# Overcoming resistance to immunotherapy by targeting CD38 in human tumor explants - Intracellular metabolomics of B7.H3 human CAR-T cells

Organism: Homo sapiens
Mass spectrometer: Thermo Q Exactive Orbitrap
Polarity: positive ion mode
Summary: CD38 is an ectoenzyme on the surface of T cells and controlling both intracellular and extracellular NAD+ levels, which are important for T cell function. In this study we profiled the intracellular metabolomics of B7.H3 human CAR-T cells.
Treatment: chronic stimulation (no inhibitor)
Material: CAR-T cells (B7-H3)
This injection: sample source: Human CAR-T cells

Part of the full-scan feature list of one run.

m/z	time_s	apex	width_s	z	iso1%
176.122	293	1.0e6	16	-	-
129.110	293	6.4e5	16	-	-
144.081	293	5.5e5	17	-	-
110.078	293	3.6e5	15	-	-
166.094	293	3.4e5	12	-	-
295.140	293	3.0e5	39	-	-
176.176	293	2.5e5	16	-	-
231.124	294	4.2e5	22	-	-
174.107	294	4.0e5	15	-	-
156.038	294	3.5e5	16	-	-
131.049	294	3.5e5	16	-	-
404.218	294	2.6e5	9	-	-
107.049	294	2.5e5	14	-	-
207.113	294	2.4e5	10	-	-
158.090	295	1.1e6	16	-	-
140.080	295	1.1e6	16	-	-
114.073	295	7.8e5	17	-	-
169.085	295	7.1e5	15	-	-
217.140	295	6.4e5	17	-	-
152.108	296	1.3e6	19	-	-
290.087	296	9.2e5	70	-	-
199.117	296	7.4e5	13	-	-
158.045	296	6.3e5	16	-	-
414.246	296	4.2e5	16	-	-
220.077	296	4.0e5	16	-	-
190.087	296	3.4e5	16	-	-
242.077	296	2.9e5	22	-	-
279.117	296	2.4e5	20	-	-
202.129	296	2.3e5	14	-	-
146.081	298	7.5e5	38	-	-
347.078	298	3.8e5	58	-	-
151.061	298	3.0e5	17	-	-
271.093	298	2.7e5	16	-	-
286.187	298	2.6e5	12	-	-
192.102	298	2.6e5	34	-	-
126.103	299	1.1e6	6	-	-
149.060	299	4.2e5	9	-	-
121.076	300	3.1e5	16	-	-
243.117	300	2.3e5	16	-	-
315.119	301	3.6e5	71	-	-
250.192	301	2.8e5	36	-	-
224.103	301	2.4e5	56	-	-
177.087	301	2.3e5	8	-	-
148.054	302	3.7e5	20	-	-
287.088	303	2.0e6	31	1	14
242.114	303	1.8e6	26	-	-
127.050	303	8.2e5	30	-	-
301.103	303	6.6e5	17	-	-
276.144	305	1.9e6	41	-	-
189.074	305	1.7e6	14	-	-
251.124	305	4.8e5	21	-	-
158.064	306	6.1e5	35	-	-
113.035	306	3.3e5	27	-	-
232.095	307	3.9e5	21	-	-
231.086	307	2.9e5	21	-	-
171.077	308	1.8e6	33	-	-
148.055	308	5.3e5	24	-	-
257.094	308	3.0e5	19	-	-
335.071	309	6.7e5	27	-	-
168.066	309	5.4e5	28	-	-
148.066	309	3.7e5	38	-	-
287.141	309	3.5e5	10	-	-
120.102	309	2.8e5	13	-	-
273.119	310	9.7e5	17	-	-
112.040	310	7.8e5	21	-	-
233.102	310	5.4e5	19	-	-
259.093	310	4.3e5	17	-	-
226.069	310	4.1e5	14	-	-
244.082	310	3.0e5	30	-	-
331.114	310	2.4e5	44	-	-
308.619	310	2.4e5	65	-	-
158.081	310	2.3e5	19	-	-
151.098	312	2.3e6	5	-	-
110.071	312	2.3e6	5	-	-
113.071	312	2.2e6	24	-	-
98.071	312	1.8e6	5	-	-
141.066	312	1.7e6	58	1	19
136.087	312	1.6e6	5	-	-
152.082	312	1.6e6	10	-	-
170.093	312	1.5e6	5	-	-
156.077	312	1.5e6	5	-	-
179.093	312	1.5e6	5	-	-
415.099	312	1.5e6	42	-	-
126.066	312	1.5e6	8	-	-
163.098	312	1.5e6	5	-	-
117.066	312	1.4e6	5	-	-
123.055	312	1.3e6	22	-	-
167.093	312	1.3e6	5	-	-
193.109	312	1.3e6	5	-	-
128.082	312	1.3e6	5	-	-
168.113	312	1.2e6	24	-	-
155.093	312	1.2e6	6	-	-
149.082	312	1.1e6	5	-	-
169.109	312	9.6e5	5	-	-
181.109	312	9.3e5	5	-	-
209.104	312	9.1e5	6	-	-
127.087	312	9.0e5	9	-	-
139.098	312	8.5e5	5	-	-
150.103	312	8.4e5	5	-	-
123.067	312	8.3e5	12	-	-
168.077	312	8.1e5	5	-	-
141.077	312	7.8e5	5	-	-
142.098	312	7.8e5	6	-	-
195.088	312	7.8e5	5	-	-
153.077	312	7.7e5	5	-	-
205.109	312	7.5e5	6	-	-
176.092	312	7.5e5	39	-	-
165.077	312	7.5e5	5	-	-
126.103	312	7.4e5	5	-	-
191.093	312	7.4e5	7	-	-
145.098	312	7.2e5	7	-	-
164.093	312	6.9e5	5	-	-
115.087	312	6.7e5	5	-	-
206.104	312	6.6e5	5	-	-
178.109	312	6.4e5	6	-	-
189.087	312	6.4e5	67	-	-
111.092	312	6.4e5	6	-	-
142.061	312	6.3e5	5	-	-
218.103	312	6.3e5	5	-	-
177.114	312	6.3e5	6	-	-
331.131	312	6.2e5	14	-	-
223.119	312	5.4e5	6	-	-
211.119	312	5.4e5	8	-	-
144.113	312	5.0e5	6	-	-
185.104	312	4.9e5	5	-	-
246.135	312	4.5e5	5	-	-
172.072	312	4.3e5	8	-	-
175.072	312	3.6e5	31	-	-
252.108	312	3.5e5	30	-	-
108.056	312	3.5e5	8	-	-
177.077	312	3.4e5	6	-	-
154.061	312	3.4e5	7	-	-
158.111	312	3.3e5	12	-	-
231.088	312	3.1e5	15	-	-
216.124	312	3.1e5	9	-	-
135.067	312	2.9e5	31	-	-
249.135	312	2.7e5	58	-	-
187.099	312	2.6e5	14	-	-
240.109	312	2.6e5	10	-	-
174.149	312	2.4e5	92	-	-
85.029	312	2.3e5	56	-	-
123.081	313	1.4e6	15	-	-
310.148	313	9.6e5	10	-	-
138.055	313	8.8e5	33	-	-
285.126	313	5.0e5	12	-	-
138.043	313	3.0e5	15	-	-
157.067	313	2.2e5	9	-	-
314.088	314	2.2e6	13	1	7
210.115	314	1.1e6	12	-	-
112.051	314	8.9e5	21	-	-
202.095	314	7.6e5	20	-	-
414.122	314	6.2e5	8	-	-
193.088	314	6.2e5	10	-	-
309.151	314	4.5e5	10	-	-
262.165	314	2.7e5	22	-	-
307.077	314	2.5e5	20	-	-
230.212	314	2.4e5	150	-	-
159.028	315	1.9e6	15	-	-
203.103	315	1.3e6	23	-	-
313.092	315	1.0e6	12	-	-
413.125	315	4.4e5	10	-	-
416.102	315	4.3e5	28	-	-
98.097	315	3.3e5	14	-	-
103.039	315	3.3e5	42	-	-
102.066	315	3.2e5	12	-	-
273.109	315	3.1e5	50	-	-
248.094	316	1.3e6	15	1	18
109.076	316	5.7e5	26	-	-
251.038	316	4.8e5	56	-	-
100.076	316	4.0e5	36	-	-
209.118	316	3.4e5	13	-	-
277.148	316	2.7e5	31	-	-
198.186	316	2.4e5	50	-	-
175.002	316	2.3e5	13	-	-
302.135	317	5.7e5	20	-	-
282.119	317	5.7e5	26	-	-
89.071	317	4.9e5	23	-	-
184.061	317	4.5e5	37	-	-
302.104	317	3.6e5	12	-	-
102.055	319	2.0e6	36	-	-
247.093	319	1.7e6	20	-	-
224.053	319	7.3e5	15	-	-
386.192	319	2.4e5	56	-	-
273.126	320	1.9e6	12	1	19
124.040	320	8.1e5	16	-	-
285.072	320	5.3e5	37	-	-
272.130	320	4.4e5	12	-	-
228.134	320	3.8e5	15	-	-
178.098	321	5.6e5	23	-	-
251.070	321	5.3e5	14	-	-
133.105	322	2.2e6	5	-	-
308.118	322	7.0e5	48	-	-
266.104	322	6.5e5	9	-	-
108.068	322	5.5e5	14	-	-
321.082	322	5.3e5	28	-	-
253.080	322	5.0e5	14	-	-
261.121	322	4.5e5	79	-	-
370.078	322	4.5e5	8	-	-
174.057	322	4.3e5	52	-	-
148.055	322	4.2e5	32	-	-
